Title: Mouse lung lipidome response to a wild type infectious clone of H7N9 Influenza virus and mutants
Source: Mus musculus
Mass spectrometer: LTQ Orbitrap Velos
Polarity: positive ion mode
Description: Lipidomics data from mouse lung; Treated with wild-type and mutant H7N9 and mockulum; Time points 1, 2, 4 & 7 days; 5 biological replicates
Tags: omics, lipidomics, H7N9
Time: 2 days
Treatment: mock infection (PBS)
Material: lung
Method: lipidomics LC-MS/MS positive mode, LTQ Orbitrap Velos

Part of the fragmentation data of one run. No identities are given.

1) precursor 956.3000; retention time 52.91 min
| Mass | I |
| :-: | :-: |
| 893.1746 | 100 |
| 433.1657 | 36 |
| 432.2241 | 56 |
| 431.2455 | 79 |
| 430.3140 | 26 |
| 372.1461 | 27 |
| 357.1345 | 51 |
| 356.1194 | 25 |
| 355.1411 | 40 |
| 343.0752 | 27 |

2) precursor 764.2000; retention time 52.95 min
| Mass | I |
| :-: | :-: |
| 622.4891 | 17 |
| 358.0692 | 19 |
| 357.0678 | 50 |
| 356.0703 | 18 |
| 355.0699 | 20 |
| 301.0595 | 15 |
| 287.0062 | 20 |
| 225.0583 | 16 |
| 223.0637 | 16 |
| 184.0732 | 100 |

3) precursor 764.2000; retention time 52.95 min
| Mass | I |
| :-: | :-: |
| 623.5648 | 100 |
| 447.1588 | 31 |
| 431.1271 | 22 |
| 375.1117 | 27 |
| 374.1125 | 30 |
| 373.1173 | 67 |
| 372.1190 | 26 |
| 371.1111 | 25 |
| 357.1086 | 54 |
| 355.0981 | 22 |

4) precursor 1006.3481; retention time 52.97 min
| Mass | I |
| :-: | :-: |
| 988.9753 | 80 |
| 987.9558 | 100 |
| 948.1730 | 91 |
| 939.1439 | 57 |
| 932.0652 | 40 |
| 887.6115 | 52 |
| 821.2332 | 46 |
| 804.4000 | 43 |
| 750.4830 | 52 |
| 429.1904 | 53 |

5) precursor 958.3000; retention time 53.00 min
| Mass | I |
| :-: | :-: |
| 898.4753 | 42 |
| 895.2148 | 79 |
| 449.0096 | 40 |
| 447.2214 | 55 |
| 433.1010 | 82 |
| 432.1741 | 99 |
| 431.0803 | 100 |
| 373.1328 | 37 |
| 357.1238 | 80 |
| 356.0440 | 45 |

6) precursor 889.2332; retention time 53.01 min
| Mass | I |
| :-: | :-: |
| 871.7502 | 32 |
| 870.5864 | 13 |
| 831.6742 | 37 |
| 830.6661 | 19 |
| 829.8253 | 16 |
| 804.6152 | 100 |
| 704.6007 | 13 |
| 703.6588 | 18 |
| 429.2367 | 37 |
| 355.1091 | 13 |

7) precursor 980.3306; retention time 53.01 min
| Mass | I |
| :-: | :-: |
| 971.7212 | 26 |
| 962.4690 | 100 |
| 918.7062 | 22 |
| 798.9604 | 27 |
| 755.1991 | 29 |
| 740.3073 | 21 |
| 544.5633 | 22 |
| 429.1161 | 88 |
| 341.0051 | 21 |
| 221.1492 | 23 |

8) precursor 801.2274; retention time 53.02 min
| Mass | I |
| :-: | :-: |
| 783.7673 | 100 |
| 782.7229 | 87 |
| 743.7074 | 17 |
| 742.6307 | 48 |
| 741.6123 | 42 |
| 713.6156 | 22 |
| 660.7450 | 58 |
| 659.7134 | 50 |
| 616.6503 | 16 |
| 184.0420 | 83 |

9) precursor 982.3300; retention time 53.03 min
| Mass | I |
| :-: | :-: |
| 963.7716 | 59 |
| 923.5728 | 100 |
| 853.6771 | 60 |
| 841.7643 | 78 |
| 840.5658 | 57 |
| 804.7108 | 61 |
| 429.0943 | 54 |
| 415.0908 | 54 |
| 355.1781 | 62 |
| 326.0824 | 73 |

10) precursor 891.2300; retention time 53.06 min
| Mass | I |
| :-: | :-: |
| 872.7010 | 18 |
| 835.5594 | 100 |
| 831.7574 | 24 |
| 830.7296 | 16 |
| 805.7465 | 26 |
| 803.8594 | 15 |
| 780.6129 | 38 |
| 755.6401 | 20 |
| 706.6720 | 16 |
| 429.1624 | 20 |

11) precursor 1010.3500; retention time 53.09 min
| Mass | I |
| :-: | :-: |
| 992.7512 | 53 |
| 949.7378 | 66 |
| 836.0476 | 63 |
| 831.5010 | 61 |
| 808.5748 | 47 |
| 799.2896 | 66 |
| 785.1307 | 100 |
| 722.5684 | 46 |
| 715.1952 | 64 |
| 713.2825 | 57 |

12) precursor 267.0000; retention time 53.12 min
| Mass | I |
| :-: | :-: |
| 266.9999 | 100 |
| 256.9602 | 1 |
| 250.9683 | 3 |

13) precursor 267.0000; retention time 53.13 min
| Mass | I |
| :-: | :-: |
| 251.1140 | 35 |
| 250.2675 | 11 |
| 249.2539 | 100 |
| 248.2183 | 18 |
| 231.2198 | 24 |
| 225.2184 | 15 |
| 221.2472 | 15 |
| 211.1847 | 22 |
| 203.2376 | 11 |
| 169.1115 | 13 |

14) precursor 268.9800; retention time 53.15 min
| Mass | I |
| :-: | :-: |
| 268.9789 | 100 |
| 253.9558 | 1 |

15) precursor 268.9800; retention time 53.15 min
| Mass | I |
| :-: | :-: |
| 268.9823 | 5 |
| 252.1570 | 4 |
| 251.1776 | 100 |
| 250.2782 | 5 |
| 233.2035 | 15 |
| 209.2163 | 8 |
| 205.1256 | 9 |
| 195.1986 | 8 |
| 191.2363 | 4 |
| 123.1028 | 8 |

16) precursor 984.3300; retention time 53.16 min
| Mass | I |
| :-: | :-: |
| 925.5282 | 83 |
| 892.5242 | 45 |
| 830.4978 | 36 |
| 780.6825 | 100 |
| 752.5184 | 41 |
| 711.3229 | 39 |
| 699.0090 | 44 |
| 653.4391 | 43 |
| 505.1508 | 43 |
| 504.0531 | 38 |

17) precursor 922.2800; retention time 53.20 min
| Mass | I |
| :-: | :-: |
| 904.4003 | 100 |
| 782.6349 | 20 |
| 756.2314 | 20 |
| 682.2130 | 54 |
| 608.1717 | 48 |
| 534.1607 | 34 |
| 533.3626 | 22 |
| 460.1204 | 24 |
| 386.0944 | 21 |
| 312.2034 | 19 |

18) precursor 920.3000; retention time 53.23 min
| Mass | I |
| :-: | :-: |
| 904.0299 | 5 |
| 902.4572 | 27 |
| 861.6893 | 5 |
| 860.0306 | 5 |
| 780.5955 | 100 |
| 680.2795 | 7 |
| 664.5166 | 5 |
| 608.2772 | 5 |
| 560.4284 | 23 |
| 532.1250 | 7 |

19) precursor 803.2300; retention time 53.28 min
| Mass | I |
| :-: | :-: |
| 785.6194 | 69 |
| 784.6047 | 67 |
| 759.7286 | 28 |
| 744.6189 | 51 |
| 743.6217 | 85 |
| 661.5770 | 38 |
| 618.6366 | 24 |
| 564.1290 | 24 |
| 548.2912 | 28 |
| 184.0031 | 100 |

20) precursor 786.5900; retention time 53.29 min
| Mass | I |
| :-: | :-: |
| 645.4855 | 2 |
| 186.0778 | 8 |
| 185.0771 | 20 |
| 184.0735 | 100 |
| 125.0000 | 4 |

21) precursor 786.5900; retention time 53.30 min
| Mass | I |
| :-: | :-: |
| 743.5347 | 10 |
| 727.4886 | 3 |
| 645.5415 | 5 |
| 185.9857 | 9 |
| 184.9517 | 28 |
| 183.9703 | 100 |

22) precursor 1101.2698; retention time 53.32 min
| Mass | I |
| :-: | :-: |
| 1083.9680 | 100 |
| 1083.0703 | 52 |
| 1065.6528 | 28 |
| 1041.3071 | 28 |
| 1025.7264 | 34 |
| 983.3453 | 58 |
| 845.5475 | 31 |
| 794.7234 | 30 |
| 675.4286 | 39 |
| 563.9059 | 26 |

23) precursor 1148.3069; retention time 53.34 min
| Mass | I |
| :-: | :-: |
| 1131.7968 | 56 |
| 1130.9644 | 100 |
| 1047.1194 | 53 |
| 1026.4628 | 55 |
| 1021.6152 | 69 |
| 1012.7007 | 76 |
| 934.6440 | 54 |
| 780.6478 | 96 |
| 722.4713 | 68 |
| 653.6643 | 72 |

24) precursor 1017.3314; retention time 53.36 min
| Mass | I |
| :-: | :-: |
| 1017.3425 | 100 |
| 1000.0131 | 56 |
| 973.9091 | 18 |
| 957.5746 | 27 |
| 954.0443 | 20 |
| 780.5182 | 23 |
| 755.6218 | 21 |
| 718.0581 | 21 |
| 695.4604 | 27 |
| 431.1397 | 28 |

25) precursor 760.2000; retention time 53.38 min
| Mass | I |
| :-: | :-: |
| 447.0430 | 3 |
| 445.0977 | 7 |
| 429.0529 | 16 |
| 371.0533 | 86 |
| 355.0502 | 71 |
| 281.0951 | 3 |
| 266.9673 | 13 |
| 186.0865 | 2 |
| 185.0112 | 17 |
| 184.0139 | 100 |

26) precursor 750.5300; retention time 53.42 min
| Mass | I |
| :-: | :-: |
| 732.5762 | 33 |
| 731.6196 | 3 |
| 609.5049 | 4 |
| 387.2760 | 29 |
| 386.2885 | 38 |
| 385.2910 | 20 |
| 366.2773 | 51 |
| 365.2700 | 100 |
| 364.2743 | 71 |
| 267.2695 | 3 |

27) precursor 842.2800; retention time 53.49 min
| Mass | I |
| :-: | :-: |
| 824.6554 | 18 |
| 823.7239 | 8 |
| 783.5747 | 22 |
| 782.6722 | 11 |
| 781.6223 | 10 |
| 701.5980 | 15 |
| 657.6315 | 100 |
| 656.6270 | 87 |
| 655.7507 | 18 |
| 183.9938 | 11 |

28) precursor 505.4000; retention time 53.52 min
| Mass | I |
| :-: | :-: |
| 489.2156 | 51 |
| 488.5876 | 43 |
| 487.4463 | 100 |
| 486.8108 | 18 |
| 460.3212 | 74 |
| 447.3731 | 19 |
| 417.0181 | 38 |
| 283.1315 | 86 |
| 282.0172 | 30 |
| 281.0240 | 63 |

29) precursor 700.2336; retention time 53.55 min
| Mass | I |
| :-: | :-: |
| 519.1567 | 22 |
| 445.1253 | 96 |
| 429.0974 | 22 |
| 371.0913 | 100 |
| 355.0418 | 43 |
| 341.0899 | 5 |
| 297.1226 | 6 |
| 281.0415 | 6 |
| 223.0222 | 17 |
| 206.9998 | 5 |

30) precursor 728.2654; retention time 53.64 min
| Mass | I |
| :-: | :-: |
| 669.5070 | 75 |
| 668.5920 | 12 |
| 630.5731 | 66 |
| 629.5526 | 100 |
| 607.5900 | 7 |
| 545.5860 | 8 |
| 488.3190 | 12 |
| 487.2464 | 31 |
| 445.0789 | 11 |
| 371.0386 | 10 |

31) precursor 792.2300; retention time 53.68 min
| Mass | I |
| :-: | :-: |
| 185.0772 | 13 |
| 184.0735 | 100 |
| 125.0001 | 2 |

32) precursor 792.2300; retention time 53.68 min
| Mass | I |
| :-: | :-: |
| 651.5271 | 71 |
| 650.5729 | 12 |
| 607.5972 | 6 |
| 606.6296 | 9 |
| 551.4372 | 10 |
| 550.4274 | 4 |
| 357.1357 | 5 |
| 185.9595 | 4 |
| 184.9637 | 16 |
| 184.0016 | 100 |

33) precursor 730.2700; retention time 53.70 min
| Mass | I |
| :-: | :-: |
| 712.6331 | 7 |
| 671.4615 | 10 |
| 670.4907 | 23 |
| 631.5677 | 13 |
| 447.2382 | 5 |
| 445.1212 | 5 |
| 268.3090 | 9 |
| 266.9868 | 10 |
| 266.2586 | 100 |
| 184.0273 | 22 |

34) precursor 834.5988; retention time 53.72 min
| Mass | I |
| :-: | :-: |
| 816.5767 | 5 |
| 775.5316 | 6 |
| 774.5480 | 5 |
| 747.4958 | 15 |
| 649.5475 | 33 |
| 627.5361 | 5 |
| 590.5588 | 8 |
| 548.3356 | 4 |
| 355.0276 | 7 |
| 184.0098 | 100 |

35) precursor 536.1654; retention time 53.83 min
| Mass | I |
| :-: | :-: |
| 415.0378 | 45 |
| 359.0297 | 16 |
| 344.9772 | 23 |
| 341.0187 | 11 |
| 299.0625 | 100 |
| 281.0519 | 79 |
| 223.0640 | 11 |
| 221.0849 | 13 |
| 167.0558 | 12 |
| 149.0452 | 56 |

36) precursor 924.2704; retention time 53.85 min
| Mass | I |
| :-: | :-: |
| 890.2402 | 100 |
| 889.4292 | 42 |
| 629.5430 | 15 |
| 520.3240 | 13 |
| 504.2772 | 17 |
| 501.1898 | 13 |
| 430.2745 | 21 |
| 360.1152 | 12 |
| 355.1145 | 17 |
| 297.1459 | 13 |

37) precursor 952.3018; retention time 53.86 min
| Mass | I |
| :-: | :-: |
| 889.1632 | 38 |
| 806.6989 | 17 |
| 503.2098 | 15 |
| 445.1447 | 44 |
| 429.0690 | 100 |
| 371.0784 | 36 |
| 355.1023 | 74 |
| 341.0070 | 21 |
| 281.0180 | 26 |
| 266.9730 | 12 |

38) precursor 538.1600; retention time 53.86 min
| Mass | I |
| :-: | :-: |
| 417.0356 | 64 |
| 346.9749 | 37 |
| 301.0595 | 100 |
| 300.0630 | 39 |
| 299.0624 | 81 |
| 283.0490 | 73 |
| 282.0520 | 30 |
| 281.0518 | 67 |
| 151.0419 | 27 |
| 149.0452 | 97 |

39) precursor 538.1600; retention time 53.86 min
| Mass | I |
| :-: | :-: |
| 521.7395 | 4 |
| 521.1266 | 100 |
| 520.2748 | 5 |
| 505.1399 | 39 |
| 504.5029 | 3 |
| 283.0360 | 13 |
| 282.0390 | 5 |
| 281.0347 | 10 |

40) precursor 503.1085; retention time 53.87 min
| Mass | I |
| :-: | :-: |
| 415.0372 | 42 |
| 359.0291 | 16 |
| 344.9765 | 42 |
| 341.0181 | 11 |
| 326.9657 | 14 |
| 299.0620 | 68 |
| 281.0514 | 57 |
| 221.0843 | 20 |
| 167.0555 | 21 |
| 149.0450 | 100 |

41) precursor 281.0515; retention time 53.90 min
| Mass | I |
| :-: | :-: |
| 264.1999 | 17 |
| 263.1560 | 79 |
| 253.1693 | 10 |
| 245.2042 | 18 |
| 239.0654 | 7 |
| 225.1650 | 8 |
| 223.1104 | 16 |
| 221.1071 | 100 |
| 211.1847 | 11 |
| 123.1214 | 8 |

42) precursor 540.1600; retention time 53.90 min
| Mass | I |
| :-: | :-: |
| 419.0331 | 60 |
| 303.0568 | 44 |
| 302.0599 | 34 |
| 301.0593 | 100 |
| 300.0627 | 28 |
| 299.0620 | 29 |
| 285.0457 | 29 |
| 283.0487 | 77 |
| 151.0418 | 48 |
| 149.0451 | 64 |

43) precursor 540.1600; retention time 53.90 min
| Mass | I |
| :-: | :-: |
| 523.7367 | 4 |
| 523.1347 | 100 |
| 522.1882 | 6 |
| 507.1071 | 39 |
| 506.1735 | 2 |
| 285.0225 | 6 |
| 284.0221 | 4 |
| 283.0206 | 11 |
| 282.0135 | 3 |
| 281.0225 | 3 |

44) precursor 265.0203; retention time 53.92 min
| Mass | I |
| :-: | :-: |
| 248.0189 | 11 |
| 247.0855 | 100 |
| 246.2005 | 13 |
| 237.2288 | 12 |
| 223.1363 | 15 |
| 219.0718 | 12 |
| 209.0635 | 9 |
| 205.0831 | 11 |
| 149.0505 | 13 |
| 123.0769 | 15 |

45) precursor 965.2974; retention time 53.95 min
| Mass | I |
| :-: | :-: |
| 947.8097 | 100 |
| 946.8972 | 60 |
| 905.6653 | 39 |
| 845.6527 | 32 |
| 833.7141 | 30 |
| 819.5562 | 34 |
| 762.7903 | 31 |
| 760.6896 | 44 |
| 705.8013 | 42 |
| 551.4537 | 33 |

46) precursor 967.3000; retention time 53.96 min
| Mass | I |
| :-: | :-: |
| 949.5996 | 44 |
| 937.4836 | 67 |
| 908.5825 | 73 |
| 891.5698 | 48 |
| 856.9897 | 52 |
| 826.4211 | 40 |
| 779.0341 | 40 |
| 773.6157 | 73 |
| 757.9553 | 100 |
| 708.2476 | 37 |

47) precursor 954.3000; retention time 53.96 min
| Mass | I |
| :-: | :-: |
| 936.6426 | 37 |
| 891.3434 | 84 |
| 447.0695 | 38 |
| 446.1397 | 36 |
| 431.1070 | 78 |
| 430.1282 | 100 |
| 429.1939 | 88 |
| 357.1555 | 42 |
| 355.1661 | 77 |
| 281.1090 | 28 |

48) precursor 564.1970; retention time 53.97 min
| Mass | I |
| :-: | :-: |
| 547.4464 | 51 |
| 546.5378 | 100 |
| 519.1000 | 54 |
| 506.4346 | 24 |
| 502.9944 | 23 |
| 476.1509 | 72 |
| 445.2490 | 59 |
| 346.2541 | 24 |
| 282.2368 | 25 |
| 219.2173 | 20 |

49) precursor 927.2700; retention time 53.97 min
| Mass | I |
| :-: | :-: |
| 909.7085 | 21 |
| 892.2150 | 100 |
| 891.2998 | 14 |
| 867.5154 | 15 |
| 842.5826 | 20 |
| 781.6135 | 45 |
| 586.6064 | 19 |
| 538.4053 | 16 |
| 389.4469 | 13 |
| 358.0182 | 19 |

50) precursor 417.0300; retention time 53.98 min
| Mass | I |
| :-: | :-: |
| 417.0349 | 93 |
| 372.9767 | 4 |
| 346.9749 | 100 |
| 345.9763 | 11 |
| 344.9781 | 15 |
| 328.9641 | 26 |
| 326.9596 | 5 |
| 124.9952 | 3 |
| 101.8735 | 4 |

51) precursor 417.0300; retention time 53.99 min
| Mass | I |
| :-: | :-: |
| 402.1798 | 4 |
| 401.1042 | 7 |
| 399.3387 | 5 |
| 372.1976 | 5 |
| 361.3551 | 4 |
| 333.2740 | 4 |
| 330.0601 | 7 |
| 328.9399 | 100 |
| 328.0670 | 16 |
| 326.9838 | 13 |

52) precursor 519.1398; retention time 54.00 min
| Mass | I |
| :-: | :-: |
| 415.0367 | 17 |
| 359.0294 | 13 |
| 344.9766 | 33 |
| 341.0173 | 9 |
| 326.9651 | 7 |
| 299.0622 | 100 |
| 281.0513 | 74 |
| 221.0842 | 13 |
| 167.0555 | 14 |
| 149.0450 | 66 |

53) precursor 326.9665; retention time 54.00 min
| Mass | I |
| :-: | :-: |
| 326.9657 | 100 |
| 312.9423 | 1 |
| 311.9419 | 2 |
| 296.9168 | 1 |
| 98.9844 | 2 |

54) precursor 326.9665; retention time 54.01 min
| Mass | I |
| :-: | :-: |
| 318.7706 | 3 |
| 309.2993 | 11 |
| 308.2424 | 7 |
| 291.3128 | 3 |
| 282.6905 | 3 |
| 281.2419 | 5 |
| 267.2829 | 5 |
| 250.9848 | 100 |
| 197.0786 | 3 |
| 175.0557 | 14 |

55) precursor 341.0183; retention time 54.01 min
| Mass | I |
| :-: | :-: |
| 341.0186 | 100 |
| 326.9633 | 1 |
| 324.9874 | 35 |
| 91.0577 | 1 |

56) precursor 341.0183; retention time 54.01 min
| Mass | I |
| :-: | :-: |
| 326.0338 | 76 |
| 324.9143 | 100 |
| 323.3805 | 33 |
| 305.2320 | 7 |
| 299.3139 | 19 |
| 296.3283 | 9 |
| 285.0839 | 10 |
| 281.1723 | 29 |
| 267.0779 | 25 |
| 253.2769 | 8 |

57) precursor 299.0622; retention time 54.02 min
| Mass | I |
| :-: | :-: |
| 282.9702 | 44 |
| 281.1711 | 100 |
| 280.2175 | 24 |
| 263.1350 | 29 |
| 253.2511 | 40 |
| 239.0739 | 31 |
| 227.7726 | 20 |
| 211.1485 | 17 |
| 199.0966 | 18 |
| 179.0139 | 16 |

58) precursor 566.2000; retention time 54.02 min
| Mass | I |
| :-: | :-: |
| 549.3917 | 22 |
| 548.5786 | 21 |
| 547.6368 | 15 |
| 521.5472 | 27 |
| 503.4268 | 16 |
| 478.1688 | 17 |
| 372.1999 | 9 |
| 344.1152 | 9 |
| 311.1992 | 100 |
| 177.0794 | 16 |

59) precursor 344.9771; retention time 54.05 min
| Mass | I |
| :-: | :-: |
| 328.1123 | 51 |
| 327.1377 | 100 |
| 326.1956 | 35 |
| 302.9868 | 75 |
| 300.1913 | 48 |
| 299.2828 | 27 |
| 281.1620 | 35 |
| 271.0579 | 22 |
| 203.1729 | 20 |
| 188.9488 | 15 |

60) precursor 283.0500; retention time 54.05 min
| Mass | I |
| :-: | :-: |
| 266.9732 | 37 |
| 266.1165 | 19 |
| 265.2526 | 100 |
| 251.1831 | 9 |
| 247.1982 | 17 |
| 239.1533 | 13 |
| 224.1895 | 9 |
| 219.2377 | 10 |
| 149.1357 | 11 |
| 123.0345 | 10 |

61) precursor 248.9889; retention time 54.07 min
| Mass | I |
| :-: | :-: |
| 231.1353 | 100 |
| 222.8576 | 18 |
| 213.0574 | 26 |
| 208.0824 | 26 |
| 207.1135 | 22 |
| 205.0380 | 25 |
| 204.0485 | 15 |
| 189.0186 | 15 |
| 178.1747 | 17 |
| 173.1809 | 19 |

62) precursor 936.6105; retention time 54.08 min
| Mass | I |
| :-: | :-: |
| 919.4384 | 34 |
| 918.6351 | 81 |
| 904.6147 | 28 |
| 878.5267 | 100 |
| 876.5035 | 51 |
| 873.7578 | 42 |
| 754.7150 | 56 |
| 635.5227 | 40 |
| 602.3636 | 24 |
| 467.7328 | 40 |

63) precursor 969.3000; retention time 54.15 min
| Mass | I |
| :-: | :-: |
| 951.9723 | 67 |
| 951.0272 | 69 |
| 910.9255 | 81 |
| 857.7993 | 64 |
| 807.5938 | 65 |
| 806.6149 | 52 |
| 545.4376 | 66 |
| 537.9800 | 65 |
| 506.4013 | 49 |
| 429.3531 | 100 |

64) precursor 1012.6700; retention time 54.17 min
| Mass | I |
| :-: | :-: |
| 994.7729 | 100 |
| 943.5032 | 32 |
| 817.2814 | 30 |
| 727.2112 | 57 |
| 579.2507 | 80 |
| 563.1758 | 40 |
| 503.3091 | 51 |
| 489.1627 | 41 |
| 429.0515 | 63 |
| 355.1026 | 32 |

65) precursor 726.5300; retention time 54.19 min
| Mass | I |
| :-: | :-: |
| 708.5762 | 34 |
| 681.4109 | 2 |
| 585.5581 | 3 |
| 366.9047 | 3 |
| 366.2314 | 53 |
| 365.2721 | 100 |
| 364.2937 | 71 |
| 363.3033 | 21 |
| 362.2935 | 31 |
| 361.3076 | 15 |

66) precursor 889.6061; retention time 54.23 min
| Mass | I |
| :-: | :-: |
| 872.7997 | 17 |
| 871.5922 | 83 |
| 831.6821 | 39 |
| 829.6782 | 29 |
| 826.6210 | 17 |
| 807.6249 | 100 |
| 804.6084 | 76 |
| 769.5272 | 17 |
| 704.6488 | 14 |
| 591.6224 | 23 |

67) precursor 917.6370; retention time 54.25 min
| Mass | I |
| :-: | :-: |
| 799.5101 | 6 |
| 525.2806 | 7 |
| 469.2224 | 6 |
| 363.1785 | 23 |
| 362.1770 | 6 |
| 307.1172 | 28 |
| 234.1594 | 7 |
| 219.1745 | 100 |
| 217.1591 | 6 |
| 163.1122 | 8 |

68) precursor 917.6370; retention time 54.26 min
| Mass | I |
| :-: | :-: |
| 828.6158 | 8 |
| 799.5580 | 100 |
| 783.5845 | 18 |
| 743.4623 | 19 |
| 686.4858 | 15 |
| 624.5400 | 26 |
| 564.3728 | 14 |
| 524.3032 | 8 |
| 362.2356 | 10 |
| 219.0948 | 20 |

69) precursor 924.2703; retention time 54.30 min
| Mass | I |
| :-: | :-: |
| 906.1525 | 24 |
| 889.3365 | 100 |
| 888.5919 | 19 |
| 865.7637 | 15 |
| 780.7883 | 14 |
| 642.9862 | 16 |
| 608.4758 | 14 |
| 445.3196 | 15 |
| 429.2174 | 15 |
| 355.0498 | 24 |

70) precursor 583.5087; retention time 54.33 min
| Mass | I |
| :-: | :-: |
| 583.5128 | 21 |
| 565.5492 | 35 |
| 509.5142 | 9 |
| 491.5809 | 17 |
| 287.2374 | 8 |
| 285.1291 | 15 |
| 279.2351 | 100 |
| 277.2675 | 9 |
| 269.2791 | 16 |
| 203.1159 | 9 |

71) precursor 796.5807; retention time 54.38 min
| Mass | I |
| :-: | :-: |
| 796.5758 | 6 |
| 778.5441 | 4 |
| 754.5369 | 3 |
| 753.5474 | 100 |
| 737.5265 | 11 |
| 673.5562 | 11 |
| 655.5665 | 26 |
| 505.2370 | 4 |
| 412.2977 | 6 |
| 184.0726 | 72 |

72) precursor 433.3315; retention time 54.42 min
| Mass | I |
| :-: | :-: |
| 322.8712 | 45 |
| 320.8383 | 50 |
| 307.0944 | 22 |
| 293.0741 | 25 |
| 289.0496 | 100 |
| 275.0113 | 97 |
| 148.9119 | 21 |
| 141.0158 | 62 |
| 127.0066 | 60 |
| 99.0518 | 17 |

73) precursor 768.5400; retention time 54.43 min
| Mass | I |
| :-: | :-: |
| 709.5081 | 22 |
| 627.5219 | 100 |
| 585.5931 | 3 |
| 528.3310 | 3 |
| 527.4192 | 3 |
| 185.9670 | 4 |
| 184.9904 | 10 |
| 183.9830 | 46 |

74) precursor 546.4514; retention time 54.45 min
| Mass | I |
| :-: | :-: |
| 529.7239 | 100 |
| 528.5239 | 33 |
| 510.5696 | 3 |
| 501.4309 | 7 |
| 488.4386 | 5 |
| 486.4062 | 4 |
| 483.3306 | 8 |
| 465.3741 | 3 |
| 447.2957 | 51 |
| 405.3277 | 5 |

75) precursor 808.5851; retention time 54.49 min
| Mass | I |
| :-: | :-: |
| 750.5992 | 5 |
| 749.5807 | 19 |
| 748.5751 | 34 |
| 747.6606 | 3 |
| 625.6249 | 3 |
| 624.6483 | 5 |
| 623.5566 | 5 |
| 184.8923 | 3 |
| 184.0109 | 100 |

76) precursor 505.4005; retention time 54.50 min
| Mass | I |
| :-: | :-: |
| 489.0886 | 12 |
| 488.4749 | 15 |
| 487.4493 | 100 |
| 460.3702 | 51 |
| 417.1861 | 41 |
| 343.1160 | 27 |
| 283.0405 | 88 |
| 282.0382 | 42 |
| 281.1689 | 47 |
| 222.1993 | 12 |

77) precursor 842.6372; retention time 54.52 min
| Mass | I |
| :-: | :-: |
| 824.7438 | 19 |
| 784.4608 | 4 |
| 783.5096 | 27 |
| 782.6577 | 9 |
| 757.6332 | 5 |
| 701.5195 | 15 |
| 657.5995 | 100 |
| 656.6752 | 9 |
| 655.6129 | 10 |
| 183.9701 | 8 |

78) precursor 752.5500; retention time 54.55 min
| Mass | I |
| :-: | :-: |
| 734.5967 | 60 |
| 611.5986 | 52 |
| 392.2920 | 56 |
| 391.3006 | 100 |
| 390.3313 | 62 |
| 389.3413 | 37 |
| 388.3489 | 44 |
| 366.2961 | 47 |
| 365.2970 | 95 |
| 364.3040 | 71 |

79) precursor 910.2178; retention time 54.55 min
| Mass | I |
| :-: | :-: |
| 475.0038 | 67 |
| 418.9958 | 36 |
| 415.0369 | 41 |
| 400.9859 | 67 |
| 359.0296 | 54 |
| 355.0701 | 100 |
| 299.0626 | 45 |
| 283.0193 | 69 |
| 184.0734 | 97 |
| 149.0450 | 74 |

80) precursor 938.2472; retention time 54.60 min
| Mass | I |
| :-: | :-: |
| 875.1638 | 33 |
| 653.1528 | 74 |
| 637.1098 | 100 |
| 579.1321 | 36 |
| 563.1031 | 31 |
| 505.1001 | 21 |
| 468.2882 | 27 |
| 429.1038 | 25 |
| 415.1298 | 21 |
| 355.0565 | 30 |

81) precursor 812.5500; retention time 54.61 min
| Mass | I |
| :-: | :-: |
| 754.6094 | 3 |
| 753.5614 | 12 |
| 725.6721 | 4 |
| 714.7025 | 3 |
| 627.5858 | 100 |
| 605.7206 | 4 |
| 207.9438 | 3 |
| 185.9820 | 3 |
| 185.0401 | 9 |
| 184.0627 | 45 |

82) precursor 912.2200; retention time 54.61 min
| Mass | I |
| :-: | :-: |
| 477.0006 | 23 |
| 400.9849 | 21 |
| 359.0288 | 16 |
| 357.0683 | 15 |
| 356.0723 | 16 |
| 355.0700 | 26 |
| 299.0622 | 17 |
| 283.0186 | 21 |
| 184.0733 | 100 |
| 149.0450 | 41 |

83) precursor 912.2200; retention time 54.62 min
| Mass | I |
| :-: | :-: |
| 877.2156 | 100 |
| 729.1597 | 16 |
| 655.1622 | 52 |
| 654.2540 | 20 |
| 653.1320 | 19 |
| 639.1133 | 56 |
| 638.1992 | 18 |
| 637.1081 | 17 |
| 581.1910 | 17 |
| 507.1230 | 14 |

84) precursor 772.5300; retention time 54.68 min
| Mass | I |
| :-: | :-: |
| 730.4382 | 2 |
| 729.5219 | 100 |
| 728.5535 | 4 |
| 713.5210 | 3 |
| 649.5455 | 9 |
| 631.5333 | 17 |
| 507.2567 | 2 |
| 412.2535 | 5 |
| 386.2337 | 3 |
| 183.9967 | 25 |

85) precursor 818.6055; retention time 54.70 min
| Mass | I |
| :-: | :-: |
| 800.6317 | 5 |
| 759.5687 | 29 |
| 758.6274 | 5 |
| 713.2504 | 3 |
| 677.5852 | 25 |
| 653.1719 | 10 |
| 635.6374 | 5 |
| 633.6215 | 26 |
| 581.1281 | 7 |
| 184.0638 | 100 |

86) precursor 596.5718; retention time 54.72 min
| Mass | I |
| :-: | :-: |
| 579.5160 | 47 |
| 578.4921 | 35 |
| 566.4898 | 100 |
| 564.5220 | 47 |
| 551.4034 | 48 |
| 538.4778 | 15 |
| 533.4843 | 63 |
| 297.2744 | 20 |
| 283.2493 | 24 |
| 269.2079 | 29 |

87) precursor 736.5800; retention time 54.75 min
| Mass | I |
| :-: | :-: |
| 186.0781 | 11 |
| 185.0773 | 26 |
| 184.0737 | 100 |
| 125.0001 | 3 |

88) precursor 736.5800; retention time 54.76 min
| Mass | I |
| :-: | :-: |
| 186.0024 | 10 |
| 184.9992 | 29 |
| 184.0159 | 100 |

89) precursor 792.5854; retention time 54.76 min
| Mass | I |
| :-: | :-: |
| 734.5793 | 13 |
| 733.5818 | 6 |
| 732.5363 | 9 |
| 651.5703 | 63 |
| 607.5919 | 8 |
| 552.3342 | 4 |
| 526.3689 | 5 |
| 183.9873 | 100 |

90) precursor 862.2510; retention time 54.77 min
| Mass | I |
| :-: | :-: |
| 677.5491 | 2 |
| 655.5667 | 3 |
| 355.0699 | 3 |
| 207.9980 | 18 |
| 207.0525 | 4 |
| 185.0771 | 11 |
| 184.0734 | 100 |
| 125.0003 | 4 |
| 120.9665 | 4 |

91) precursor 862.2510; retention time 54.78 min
| Mass | I |
| :-: | :-: |
| 844.5673 | 36 |
| 802.5492 | 49 |
| 677.6534 | 57 |
| 655.1188 | 79 |
| 445.0936 | 94 |
| 429.1160 | 81 |
| 371.0513 | 100 |
| 355.0432 | 88 |
| 340.9767 | 47 |
| 184.0051 | 68 |

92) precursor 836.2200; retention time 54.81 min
| Mass | I |
| :-: | :-: |
| 359.0287 | 15 |
| 357.0679 | 28 |
| 356.0707 | 20 |
| 355.0702 | 42 |
| 299.0620 | 16 |
| 285.0096 | 22 |
| 281.0513 | 11 |
| 223.0636 | 11 |
| 185.0768 | 10 |
| 184.0733 | 100 |

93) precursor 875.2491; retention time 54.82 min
| Mass | I |
| :-: | :-: |
| 857.6743 | 100 |
| 856.6471 | 75 |
| 816.6738 | 24 |
| 815.6968 | 37 |
| 815.0216 | 27 |
| 756.6316 | 62 |
| 689.7483 | 42 |
| 668.1288 | 34 |
| 478.3877 | 25 |
| 183.9446 | 23 |

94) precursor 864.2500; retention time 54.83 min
| Mass | I |
| :-: | :-: |
| 846.6799 | 77 |
| 845.7881 | 69 |
| 805.5618 | 70 |
| 776.6770 | 54 |
| 446.0615 | 59 |
| 445.0817 | 100 |
| 373.1794 | 70 |
| 371.1912 | 64 |
| 357.1295 | 57 |
| 355.1607 | 66 |

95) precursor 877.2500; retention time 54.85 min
| Mass | I |
| :-: | :-: |
| 859.7517 | 73 |
| 858.8508 | 57 |
| 841.9498 | 36 |
| 817.6229 | 35 |
| 813.8086 | 35 |
| 795.7107 | 56 |
| 757.6327 | 45 |
| 756.7441 | 58 |
| 633.6978 | 100 |
| 603.6726 | 47 |

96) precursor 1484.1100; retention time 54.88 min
| Mass | I |
| :-: | :-: |
| 1425.4825 | 18 |
| 1233.6847 | 17 |
| 768.6870 | 23 |
| 767.6874 | 19 |
| 753.8173 | 21 |
| 750.7213 | 95 |
| 749.6667 | 79 |
| 748.8272 | 32 |
| 737.8928 | 18 |
| 734.6897 | 100 |

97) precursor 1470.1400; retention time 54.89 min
| Mass | I |
| :-: | :-: |
| 1411.1852 | 5 |
| 919.6761 | 4 |
| 918.7091 | 6 |
| 917.6857 | 2 |
| 750.7003 | 9 |
| 749.6550 | 15 |
| 748.6628 | 8 |
| 736.6193 | 54 |
| 735.6478 | 100 |
| 734.6810 | 58 |

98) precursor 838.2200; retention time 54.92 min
| Mass | I |
| :-: | :-: |
| 573.4891 | 16 |
| 361.0267 | 22 |
| 358.0682 | 20 |
| 357.0679 | 62 |
| 356.0711 | 27 |
| 355.0710 | 30 |
| 287.0073 | 17 |
| 285.0095 | 18 |
| 184.0734 | 100 |
| 146.9819 | 20 |

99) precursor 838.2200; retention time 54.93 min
| Mass | I |
| :-: | :-: |
| 756.6346 | 97 |
| 653.5985 | 100 |
| 652.5506 | 26 |
| 449.2548 | 26 |
| 448.1297 | 19 |
| 447.1434 | 50 |
| 432.1562 | 18 |
| 431.1530 | 32 |
| 373.1099 | 38 |
| 357.0640 | 33 |

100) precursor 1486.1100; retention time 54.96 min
| Mass | I |
| :-: | :-: |
| 1427.0629 | 63 |
| 1211.7565 | 37 |
| 1121.0269 | 55 |
| 1120.2173 | 100 |
| 1119.2632 | 84 |
| 750.9711 | 65 |
| 736.6012 | 55 |
| 735.8210 | 54 |
| 735.0609 | 74 |
| 718.5433 | 66 |

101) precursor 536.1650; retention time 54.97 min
| Mass | I |
| :-: | :-: |
| 415.0377 | 10 |
| 359.0293 | 13 |
| 344.9769 | 39 |
| 326.9663 | 10 |
| 299.0624 | 100 |
| 281.0517 | 79 |
| 225.0432 | 10 |
| 221.0848 | 13 |
| 167.0556 | 17 |
| 149.0452 | 75 |

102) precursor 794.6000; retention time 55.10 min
| Mass | I |
| :-: | :-: |
| 736.6818 | 4 |
| 735.5330 | 2 |
| 654.4080 | 2 |
| 653.5709 | 100 |
| 652.6118 | 11 |
| 651.5547 | 5 |
| 183.9915 | 44 |

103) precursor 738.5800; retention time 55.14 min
| Mass | I |
| :-: | :-: |
| 188.0829 | 2 |
| 187.0814 | 9 |
| 186.0779 | 47 |
| 185.0772 | 43 |
| 184.0735 | 100 |
| 125.0001 | 3 |
| 118.0501 | 15 |

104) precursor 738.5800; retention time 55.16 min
| Mass | I |
| :-: | :-: |
| 695.6320 | 3 |
| 679.5287 | 14 |
| 603.6427 | 3 |
| 474.4491 | 5 |
| 456.3659 | 4 |
| 188.0981 | 3 |
| 186.9940 | 17 |
| 186.0244 | 54 |
| 185.0215 | 58 |
| 184.0206 | 100 |

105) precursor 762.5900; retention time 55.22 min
| Mass | I |
| :-: | :-: |
| 762.5818 | 10 |
| 744.5889 | 5 |
| 719.4911 | 4 |
| 703.6122 | 2 |
| 478.3311 | 5 |
| 385.2528 | 5 |
| 378.2293 | 12 |
| 185.9809 | 11 |
| 184.9695 | 23 |
| 183.9927 | 100 |

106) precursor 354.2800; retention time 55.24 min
| Mass | I |
| :-: | :-: |
| 337.2425 | 33 |
| 267.0134 | 13 |
| 175.0529 | 72 |
| 103.0657 | 100 |

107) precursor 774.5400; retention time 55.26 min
| Mass | I |
| :-: | :-: |
| 756.5277 | 18 |
| 731.5317 | 16 |
| 730.5635 | 3 |
| 715.5116 | 13 |
| 714.5214 | 3 |
| 633.5504 | 7 |
| 392.2688 | 9 |
| 390.2451 | 100 |
| 385.2638 | 31 |
| 183.9586 | 6 |

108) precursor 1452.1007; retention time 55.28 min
| Mass | I |
| :-: | :-: |
| 1393.0475 | 4 |
| 917.6936 | 9 |
| 901.8330 | 3 |
| 748.6782 | 16 |
| 735.6511 | 10 |
| 734.6820 | 63 |
| 732.6383 | 10 |
| 719.2849 | 3 |
| 718.6101 | 100 |
| 717.7321 | 5 |

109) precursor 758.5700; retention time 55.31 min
| Mass | I |
| :-: | :-: |
| 700.2051 | 3 |
| 699.5072 | 71 |
| 698.5652 | 100 |
| 697.6866 | 10 |
| 575.5399 | 9 |
| 574.5674 | 12 |
| 573.5455 | 3 |
| 184.0562 | 39 |

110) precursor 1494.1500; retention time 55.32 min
| Mass | I |
| :-: | :-: |
| 1435.2683 | 5 |
| 943.7092 | 6 |
| 917.7400 | 7 |
| 774.6650 | 16 |
| 760.6749 | 100 |
| 759.8430 | 4 |
| 758.7042 | 2 |
| 748.6381 | 14 |
| 735.6892 | 3 |
| 734.6165 | 95 |

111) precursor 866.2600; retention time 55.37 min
| Mass | I |
| :-: | :-: |
| 831.2445 | 33 |
| 817.2235 | 100 |
| 816.4561 | 24 |
| 579.1956 | 15 |
| 505.1626 | 22 |
| 503.0399 | 13 |
| 429.0987 | 13 |
| 357.0467 | 42 |
| 356.0769 | 29 |
| 355.0430 | 47 |

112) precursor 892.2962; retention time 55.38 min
| Mass | I |
| :-: | :-: |
| 829.2190 | 22 |
| 815.1288 | 47 |
| 577.0806 | 13 |
| 503.1158 | 29 |
| 445.1114 | 28 |
| 429.1121 | 25 |
| 371.1212 | 17 |
| 355.0891 | 100 |
| 341.0089 | 11 |
| 281.1092 | 16 |

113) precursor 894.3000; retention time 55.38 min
| Mass | I |
| :-: | :-: |
| 831.2798 | 48 |
| 817.3344 | 49 |
| 816.6890 | 28 |
| 505.1367 | 38 |
| 447.3126 | 22 |
| 431.1773 | 34 |
| 357.0668 | 69 |
| 356.1181 | 75 |
| 355.1056 | 100 |
| 281.1443 | 21 |

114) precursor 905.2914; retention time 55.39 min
| Mass | I |
| :-: | :-: |
| 887.7144 | 53 |
| 886.7332 | 38 |
| 845.6650 | 77 |
| 699.3342 | 59 |
| 639.4307 | 40 |
| 638.0927 | 83 |
| 635.6097 | 100 |
| 566.0118 | 65 |
| 565.1581 | 47 |
| 353.1452 | 58 |

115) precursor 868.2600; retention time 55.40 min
| Mass | I |
| :-: | :-: |
| 818.8044 | 40 |
| 756.7542 | 46 |
| 746.6008 | 40 |
| 582.1134 | 40 |
| 357.0666 | 81 |
| 356.0756 | 65 |
| 342.6816 | 42 |
| 238.2939 | 39 |
| 237.0797 | 62 |
| 184.0727 | 100 |

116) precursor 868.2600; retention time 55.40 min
| Mass | I |
| :-: | :-: |
| 833.1338 | 29 |
| 819.0740 | 100 |
| 581.1135 | 9 |
| 505.1007 | 14 |
| 431.0507 | 10 |
| 359.0939 | 11 |
| 358.0219 | 14 |
| 357.0090 | 35 |
| 356.0189 | 17 |
| 355.0074 | 16 |

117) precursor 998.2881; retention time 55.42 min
| Mass | I |
| :-: | :-: |
| 963.3157 | 100 |
| 962.3792 | 22 |
| 519.2085 | 8 |
| 503.1003 | 58 |
| 445.1533 | 15 |
| 429.0778 | 71 |
| 371.0942 | 24 |
| 355.0890 | 50 |
| 281.0172 | 22 |
| 266.9745 | 13 |

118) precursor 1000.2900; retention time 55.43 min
| Mass | I |
| :-: | :-: |
| 965.3007 | 100 |
| 964.4214 | 27 |
| 505.1998 | 32 |
| 504.2028 | 18 |
| 503.1556 | 12 |
| 431.2406 | 12 |
| 429.1481 | 19 |
| 357.1619 | 14 |
| 355.0193 | 12 |
| 281.0822 | 11 |
